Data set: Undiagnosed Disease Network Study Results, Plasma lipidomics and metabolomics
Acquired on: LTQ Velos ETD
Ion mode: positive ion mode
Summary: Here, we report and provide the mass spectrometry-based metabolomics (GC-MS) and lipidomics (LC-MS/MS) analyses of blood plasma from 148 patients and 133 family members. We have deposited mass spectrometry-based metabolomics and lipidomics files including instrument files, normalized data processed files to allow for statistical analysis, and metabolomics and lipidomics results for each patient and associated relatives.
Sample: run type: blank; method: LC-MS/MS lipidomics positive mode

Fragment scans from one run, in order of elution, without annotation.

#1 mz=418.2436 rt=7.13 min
vs 50-100%	363.1920 401.2796
s 20-50%	402.2217
m 5-20%	123.1550 193.1756 275.0829 293.2649 331.3782 359.3249 360.8968 375.0253 383.3606 384.2310
w 0-5%	109.1247 127.1689 195.0449 249.1908 265.1882 319.1900 342.1575 358.6917 410.9848

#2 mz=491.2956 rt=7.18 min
vs 50-100%	474.4217 475.2932
s 20-50%	362.1641 457.2891 473.3000 483.8800
m 5-20%	99.0424 111.1396 113.1524 123.1446 125.1592 157.1209 248.2046 403.3773 404.3981 417.4589 425.3620 431.7277 432.4018 434.2680 447.4414 456.4529

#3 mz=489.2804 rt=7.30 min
vs 50-100%	471.3117
s 20-50%	472.2469 480.7794
m 5-20%	359.3286 391.2902 401.2570 415.3232 429.1911 431.1731 433.2408 443.3337 445.3781 453.3303 454.3231
w 0-5%	283.2463 317.1150 335.2385 343.2244 361.3174 427.3050 444.7327 461.2543

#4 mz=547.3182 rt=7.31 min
vs 50-100%	529.3977 530.3223
s 20-50%	487.1958
m 5-20%	417.3575 459.3213 471.2816 473.3276 485.4610 489.2871 501.4349 503.3080 511.5115 512.3848 528.4689 538.8250
w 0-5%	363.3194 403.3384 405.0087 433.3704 443.3827 447.3362 515.3379

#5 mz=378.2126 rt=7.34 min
vs 50-100%	360.2537 361.2301
s 20-50%	97.0595 99.0589 111.1407 113.0537 115.1514 141.1614 157.1626 248.2241
m 5-20%	124.1262 125.1147 137.1793 153.1781 155.1325 159.1178 171.1834 191.8643 195.2121 318.0292 343.1938 359.4104

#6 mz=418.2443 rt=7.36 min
vs 50-100%	360.8393
m 5-20%	123.0803 331.2978 401.3076
w 0-5%	109.1012 123.1168 149.1312 307.1097 335.8318 363.1690

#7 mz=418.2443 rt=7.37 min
vs 50-100%	401.3128
s 20-50%	363.1487
m 5-20%	127.1248 275.0563 331.3510 359.3018 361.0731 373.3318 383.2690 402.2727
w 0-5%	249.0752 261.0200 289.2432 293.2188 305.2659 343.2803 347.2690 377.2427 384.2942 391.3588 400.4269 410.7365

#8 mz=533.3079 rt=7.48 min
vs 50-100%	515.2860
s 20-50%	403.2057 473.2752 475.1541 516.2198 524.8002
m 5-20%	343.2917 415.7240 433.2729 445.2514 457.2490 459.3256 471.4751 473.9148 487.3935 489.3749 497.2952 498.2800
w 0-5%	305.1310 456.2761 477.0914 525.5052

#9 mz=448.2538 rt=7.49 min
vs 50-100%	430.4826 431.2946
s 20-50%	141.1448 169.1509 289.1457 290.2060 318.3379 403.1682 413.2929
m 5-20%	109.0980 111.1452 113.0536 115.0850 123.0626 127.1194 157.0105 204.1257 307.2460 308.2948 371.2962 388.3615 429.3714

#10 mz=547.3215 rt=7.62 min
vs 50-100%	529.4673 530.3601
s 20-50%	417.2546 487.2964 528.7067
m 5-20%	361.2298 387.2455 433.2509 443.4030 459.3305 471.4298 473.3138 485.4090 489.2531 501.4656 503.4225 511.3458 512.4056 515.4277 538.9802
w 0-5%	371.2133 431.3828

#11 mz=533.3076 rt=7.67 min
vs 50-100%	515.4106
s 20-50%	403.2352 473.2031 475.1929 516.3745 524.7853
m 5-20%	345.3119 347.2240 375.3159 391.2978 415.7544 431.3912 433.2493 445.3725 459.2612 471.4182 473.9747 487.3408 489.1606 497.3877 498.3964 514.5038

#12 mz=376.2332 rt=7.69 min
vs 50-100%	359.1804 376.2302
s 20-50%	99.0477 157.0204 341.1870 358.3064
m 5-20%	97.0596 111.1151 113.1136 115.1426 123.1319 153.0804 169.1318 299.1107 316.2063
w 0-5%	125.0685 127.1348 141.1631 171.1552 193.0241 317.1215 331.2202

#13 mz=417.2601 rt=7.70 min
vs 50-100%	401.1724
s 20-50%	383.1467 400.1386
m 5-20%	99.1291 112.9859 123.1562 157.0687 341.1654 358.1976
w 0-5%	97.0753 109.0745 111.1147 125.0642 127.1195 153.0670 155.1079 163.0718 209.1044 288.1828 360.0576 360.9704 373.2560

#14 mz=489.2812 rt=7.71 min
vs 50-100%	471.2979 480.7479
s 20-50%	472.2063
m 5-20%	359.1682 401.4049 413.2299 415.2365 429.2017 431.1934 433.3381 445.2408 453.2584 454.2059
w 0-5%	197.1087 345.2688 349.3337 357.2607 385.2087 412.2460 443.2869 447.1705 483.3713

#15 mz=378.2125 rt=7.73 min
vs 50-100%	97.1090 99.0737 115.1293 141.0885 360.1936 361.1840
s 20-50%	113.0990 123.0092 157.1218 248.2107 318.1475 336.2372 343.2348
m 5-20%	111.0826 139.1299 155.1452 165.0728 195.1259 227.2490 290.3589 302.0932 350.0616

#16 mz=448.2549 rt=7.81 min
vs 50-100%	430.2639 431.3630
s 20-50%	141.1459 169.0860 290.1437 318.2437 413.2827
m 5-20%	97.0575 101.0945 109.1428 115.1216 123.1369 125.1348 142.1534 157.0570 204.1057 289.0988 308.2536 371.0625 397.2404 403.3495 439.7188

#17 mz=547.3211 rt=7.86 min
vs 50-100%	529.4521
s 20-50%	417.2137 487.1748 489.3699 528.6893 530.3276
m 5-20%	123.1254 289.1535 415.2308 431.1745 447.2484 459.2805 470.3788 485.3154 501.4063 503.2947 511.3604 512.3672 538.2807 539.1403
w 0-5%	329.2179 471.2588

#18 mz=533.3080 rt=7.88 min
vs 50-100%	474.8721
s 20-50%	288.9097 347.9227 415.8602
m 5-20%	300.9100 304.9048 317.9121 320.9189 322.9152 431.8527 433.8697 473.8783 492.8822
w 0-5%	109.1010 123.0802 133.0864 255.1196 263.9035 302.9104 306.9192 318.9229 356.8450

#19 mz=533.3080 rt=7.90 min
vs 50-100%	475.1161 515.4274 524.8828
s 20-50%	403.3213 415.9145 473.2467 473.8965 516.2891
m 5-20%	343.1992 401.2158 419.4106 433.3453 445.4533 457.3811 471.4776 487.4046 489.1807 492.9688 493.9831 497.4083 498.3158 514.5558

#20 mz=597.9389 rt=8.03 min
vs 50-100%	537.7940 581.4215
s 20-50%	539.2463 579.4202 580.4461
m 5-20%	237.0537 251.1118 253.0547 295.2127 351.1935 353.2234 365.1627 369.2115 379.2122 409.2449 467.2278 483.2977 509.3225 521.3374 523.2799 535.3408 563.4066

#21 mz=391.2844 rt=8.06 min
vs 50-100%	374.3640 375.2895
s 20-50%	97.1030 99.1348 113.0695 357.2296
m 5-20%	101.1261 109.0512 115.0370 123.1158 127.1208 149.0756 150.0198 157.1074 167.0538 278.2657 280.2162 329.1529 332.2084 333.1847 346.3503 356.2740

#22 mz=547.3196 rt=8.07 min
vs 50-100%	529.4349 530.3347
s 20-50%	417.2315 487.3713 528.6787
m 5-20%	123.0034 303.1440 341.1427 343.2631 345.3044 361.2861 431.2949 459.2469 473.3555 475.0890 484.4863 485.6893 489.3667 501.3097 503.3901 511.3497 512.2656

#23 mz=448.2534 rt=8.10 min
vs 50-100%	430.5001 431.2487
s 20-50%	115.1160 141.1492 169.1502 289.1285 290.1966 318.3133 413.2982
m 5-20%	97.0878 109.0305 111.1517 113.0763 123.0826 157.0732 243.1649 307.2780 308.3405 371.2755 388.2476 403.3738 429.3465

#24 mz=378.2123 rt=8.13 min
vs 50-100%	360.1122 361.1083
s 20-50%	99.0820 101.0951 111.0947 113.0691 115.0331 141.1383 157.0966 248.1912 318.1471 343.1115
m 5-20%	95.0870 125.0429 127.0452 142.0922 151.1531 155.1195 159.0691 195.2041 231.1459 332.2851

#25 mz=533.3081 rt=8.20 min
vs 50-100%	515.4283
s 20-50%	403.2808 473.2943 473.9825 475.0954 516.3077 524.9086
m 5-20%	289.1322 343.2493 347.2965 415.9932 419.3019 445.3550 455.5060 457.3716 459.3560 487.4238 489.4347 492.9943 497.5816 498.3815 514.4061

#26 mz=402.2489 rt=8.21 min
vs 50-100%	283.2888
s 20-50%	284.2723 329.1609 385.2920
m 5-20%	271.1496 343.0953 357.3652 361.2213 386.2154
w 0-5%	347.2803 359.2106 367.3337 368.2476 375.3611

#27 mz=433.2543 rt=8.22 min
vs 50-100%	416.4200 417.2367
s 20-50%	399.2058 415.4536
m 5-20%	97.0992 99.0809 109.0571 113.1057 123.0856 141.1192 157.0301 171.1030 181.2124 229.1492 304.2162 359.2310 374.1475 375.1299 376.2436 383.2625 397.4854 398.3790

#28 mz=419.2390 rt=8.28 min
vs 50-100%	360.8395
w 0-5%	335.8293

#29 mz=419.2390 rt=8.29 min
vs 50-100%	401.3343
s 20-50%	361.0290 402.2773
m 5-20%	123.1242 249.1663 275.1913 291.1686 331.3625 342.2252 359.2223 362.0070 363.2299 373.2837 375.2887 383.3106 384.3153 410.9123
w 0-5%	193.0446 277.1677 289.2811 319.1423 357.2284

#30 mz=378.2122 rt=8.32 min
vs 50-100%	99.0834 360.2845 361.1739
s 20-50%	97.1332 101.0225 111.0968 113.0575 115.0821 123.0546 141.0793 157.0410 248.1783 318.2044
m 5-20%	85.0963 109.1381 159.1748 171.1095 196.1819 271.2811 334.3409 342.1790 343.1062

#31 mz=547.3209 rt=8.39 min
vs 50-100%	529.4216 530.3932
s 20-50%	417.1270 487.2700 528.5610
m 5-20%	433.2688 443.2801 447.3329 449.2447 459.2965 471.3759 485.4395 489.3155 501.4372 503.2255 511.4174 512.3873 515.2703 538.3898
w 0-5%	356.9783 473.3699 488.2800

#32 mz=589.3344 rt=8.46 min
vs 50-100%	571.4649
s 20-50%	459.2856 529.2971 531.3509 572.3879
m 5-20%	210.9945 329.2172 343.1848 401.3060 425.4247 443.2077 457.2959 495.2884 501.3594 513.3757 515.4046 527.4844 543.4879 545.2597 553.4515 554.3878 570.5947

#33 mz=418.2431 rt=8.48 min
vs 50-100%	360.8392
m 5-20%	123.0803
w 0-5%	123.1170

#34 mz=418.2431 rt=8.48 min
vs 50-100%	401.2761
s 20-50%	402.1989
m 5-20%	123.0862 149.0584 261.1288 275.1040 289.2025 293.0944 319.2633 331.2930 345.1870 359.1600 361.1335 361.9503 363.2944 373.3708 375.3585 383.3609 384.2957 391.3450 400.1976
w 0-5%	291.1569

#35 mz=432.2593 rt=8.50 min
vs 50-100%	415.3489 416.2336
s 20-50%	373.1297
m 5-20%	123.0428 127.1381 227.0934 275.1414 289.2218 319.0497 320.9767 323.0387 375.1836 387.2828 389.2532 397.2007 398.2065
w 0-5%	141.1476 277.0759 303.1770 329.2845 345.3166 424.9820

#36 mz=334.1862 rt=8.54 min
vs 50-100%	316.3008 317.2370
s 20-50%	171.0051
m 5-20%	99.1180 109.1153 111.1382 113.1376 123.1219 125.0939 141.0856 149.0894 155.1865 157.1910 165.1636 167.2075 169.1633 187.0324 204.1639 215.2165 257.2344 276.2314 299.2739

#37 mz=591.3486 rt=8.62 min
vs 50-100%	573.4503 591.3569
s 20-50%	574.4734
m 5-20%	461.3379 503.2733 531.2232 533.2708 545.3881 555.3796 572.7774
w 0-5%	289.2054 307.2540 317.1186 419.3150 477.2343 491.2900 515.3408 517.4050 529.4357 547.3297 556.3699 582.3552

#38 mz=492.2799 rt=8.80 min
vs 50-100%	474.3863 475.3009
s 20-50%	362.2398 432.2170 473.3534
m 5-20%	111.0995 113.0406 123.0601 137.0799 141.1481 155.1850 157.0220 171.0990 181.1835 404.3363 433.3189 434.3928 445.4286 446.3735 447.3342 457.3211 483.3799

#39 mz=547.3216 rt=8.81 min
vs 50-100%	529.4846 530.3170
s 20-50%	528.7919
m 5-20%	229.2024 341.2643 361.3759 389.0198 417.2849 431.4293 433.2888 447.3115 459.3129 470.3590 471.4167 473.2928 487.3044 489.3167 501.2679 503.3906 511.3730 512.3555 539.0463

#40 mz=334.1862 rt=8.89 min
vs 50-100%	317.1376
s 20-50%	97.1093 99.1178 101.0479 115.0687 149.0500 169.0640 171.1449 316.2872
m 5-20%	111.0873 113.0087 123.0641 127.0892 139.1568 141.0257 143.0578 157.1326 167.1158 215.1461 274.1737 288.2974 299.1183

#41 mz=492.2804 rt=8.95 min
vs 50-100%	474.4733 475.3697
s 20-50%	362.2716 432.3049 457.3562 473.5765 483.8148
m 5-20%	113.0964 123.0686 131.0670 139.1698 153.1117 157.1070 248.2577 255.2670 271.1328 404.4450 431.2509 433.4356 434.3244 447.5317 456.4325

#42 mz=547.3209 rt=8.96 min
vs 50-100%	529.4671
s 20-50%	417.3814 487.2908 530.3513
m 5-20%	329.0823 347.2605 377.0973 433.4064 447.2420 459.2774 469.2017 485.5864 489.3364 501.4501 503.3452 511.4296 512.3941 528.6707 538.5861
w 0-5%	251.9188 343.1321 470.3044

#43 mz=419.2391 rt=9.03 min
vs 50-100%	401.3081
s 20-50%	363.2193 402.1993
m 5-20%	123.1199 127.1457 251.1582 275.1621 305.2293 331.2736 359.2596 361.3442 373.3981 383.2545 384.2289
w 0-5%	148.9403 191.1432 203.1591 249.2435 265.2869 289.2321 293.2805 391.2258

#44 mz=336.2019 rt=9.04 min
vs 50-100%	318.2262
s 20-50%	319.2670
m 5-20%	97.0797 101.0987 115.1360 123.1242 138.0887 157.1568 204.2386 206.1113 218.2170 222.2206 248.1414 249.2942 262.2754 276.3470 277.1199 278.1222 294.2635 300.2850 301.3098
w 0-5%	152.1991

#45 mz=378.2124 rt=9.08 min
vs 50-100%	99.0603 360.2244 361.2043
s 20-50%	97.1178 113.1005 115.1566 141.1060 157.1205 248.2892 343.2663
m 5-20%	85.0730 91.0904 137.1710 139.1278 155.1962 167.1260 227.1850 230.9102 311.2783 318.2737 342.3766 350.3307

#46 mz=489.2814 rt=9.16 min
vs 50-100%	471.4326 472.3108 480.8488
s 20-50%	470.7874
m 5-20%	269.1403 283.1047 357.2739 359.2925 361.2946 389.3340 401.4390 413.3993 415.3239 429.2156 431.3611 443.2157 445.5285 453.3828 454.3575
w 0-5%	267.1820 385.3362 412.3852

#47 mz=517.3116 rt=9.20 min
vs 50-100%	499.3620
s 20-50%	457.1779 459.2148 473.3930 500.2755
m 5-20%	123.0782 181.0516 255.1401 311.2231 317.0179 327.2395 385.2019 387.2357 417.2887 441.3739 443.2586 457.8524 471.4069 481.4125 482.3376 489.4766 508.5688

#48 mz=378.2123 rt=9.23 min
vs 50-100%	99.0943 113.1552 115.1539 360.2959 361.3171
s 20-50%	97.0860 101.1398 111.1507 123.0702 141.0690 157.1666 248.2112 318.2657 343.2484
m 5-20%	95.1093 109.1399 142.1031 155.1248 169.0286 290.1913 325.3539 332.2755

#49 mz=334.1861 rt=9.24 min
vs 50-100%	316.3076 317.1336
s 20-50%	97.1057 101.0905 113.0900 115.1097 149.0768
m 5-20%	99.1088 109.0410 123.0589 139.1000 157.1674 167.1269 169.0804 171.1296 187.2102 215.2517 257.0869 274.2590 292.2781 298.1894 299.0638

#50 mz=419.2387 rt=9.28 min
vs 50-100%	360.8391

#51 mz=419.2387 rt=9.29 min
vs 50-100%	401.2635
s 20-50%	363.1533 402.2424
m 5-20%	109.0975 127.1353 207.1575 275.0821 293.2490 305.2545 331.1930 359.1528 361.1429 373.3498 375.2900 377.2005 383.3414 384.2779
w 0-5%	148.9928 222.9379 317.1624 345.1989 391.3726

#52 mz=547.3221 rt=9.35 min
vs 50-100%	529.4598
s 20-50%	417.2021 487.3568 489.3362 528.6649 530.2865
m 5-20%	309.2140 327.1775 335.1755 343.3579 345.2721 419.3999 447.2741 459.3380 470.2444 471.3318 485.3975 501.3080 503.4356 511.4488 512.3608 539.1171

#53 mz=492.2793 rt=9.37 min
vs 50-100%	474.4171 475.2525
s 20-50%	362.2585 432.4032 457.1987 473.4236
m 5-20%	111.0520 113.0177 115.0139 123.1108 157.0172 171.1418 248.1165 404.3809 415.2686 431.7803 433.3950 434.2803 435.3117 446.4023 447.4673 456.4484

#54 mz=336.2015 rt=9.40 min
vs 50-100%	318.1965 319.1944
m 5-20%	101.1106 113.1236 115.0994 123.0715 131.0940 205.2420 206.2110 216.0595 222.2563 226.2125 248.2565 260.1786 262.2308 276.2250 277.2130 291.2004 294.2781 300.3248 301.1587
w 0-5%	278.3210

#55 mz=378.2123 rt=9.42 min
vs 50-100%	115.1526 360.2642 361.3067
s 20-50%	99.0365 111.1292 113.1503 123.0891 157.1783 248.1996 318.2920 343.2195
m 5-20%	101.1399 137.1581 139.1841 141.1306 179.1433 181.2079 231.1832 290.2659 291.2768 320.3369 334.2949

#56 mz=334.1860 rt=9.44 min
vs 50-100%	316.1823 317.1247
s 20-50%	99.1228 101.1147 113.0759 169.1561 171.0303
m 5-20%	97.0938 109.1434 115.0954 123.0899 131.0883 137.1143 149.0702 157.1169 167.1006 204.1830 215.0770 257.1736 274.1557 288.2581 299.0435

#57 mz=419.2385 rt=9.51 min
vs 50-100%	360.8390
w 0-5%	335.8310

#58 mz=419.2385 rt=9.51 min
vs 50-100%	401.2338
s 20-50%	360.9579 402.2298
m 5-20%	123.1069 193.1356 275.2177 331.2586 342.1815 345.2310 355.2934 359.3635 361.8571 363.0318 373.2679 374.3849 375.2743 377.2792 383.3662 384.2238
w 0-5%	113.0623 261.1533 347.2611

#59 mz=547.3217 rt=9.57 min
vs 50-100%	529.3957 530.3216
s 20-50%	417.3193 459.4391 487.3228 511.3544 528.6564
m 5-20%	303.2080 341.1765 347.1951 361.2129 415.2792 419.3159 431.2879 471.3587 473.3717 485.4900 489.2503 501.4925 503.0285 512.3949 538.7864

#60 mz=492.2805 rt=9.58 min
vs 50-100%	474.4102 475.2787
s 20-50%	362.3185 432.4459 457.3334
m 5-20%	113.1520 123.1631 137.1499 141.0826 157.0488 212.9469 248.2390 285.1204 391.7500 404.2600 415.3987 425.4057 430.4637 431.6848 455.7995 473.4063 483.9722

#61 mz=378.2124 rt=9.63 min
vs 50-100%	360.3495 361.1887
s 20-50%	99.0505 111.1154 113.0624 115.1048 141.0715 157.1232 248.1572 318.2127
m 5-20%	101.0893 123.1430 125.1542 139.0993 142.0984 151.1268 155.1984 171.1875 195.1929 320.3014 342.3497 343.2094

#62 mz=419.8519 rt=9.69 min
vs 50-100%	401.3475 402.3532 403.2928
s 20-50%	99.0595 157.0208 331.3089 361.3457 361.9937 385.1945
m 5-20%	113.1295 123.1668 137.0829 151.1971 329.2597 345.2304 357.2413 359.0776 373.3528 374.2892 375.3608 383.3208 384.3256

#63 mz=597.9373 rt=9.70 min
vs 50-100%	537.7835 581.4678
m 5-20%	467.3610 509.3470 539.3596 563.4713 579.4198 580.4382
w 0-5%	195.1454 295.0874 311.3479 325.0966 339.1721 351.1983 353.1154 367.1944 381.3448 409.2140 521.3420 523.4315 538.4760 540.3674
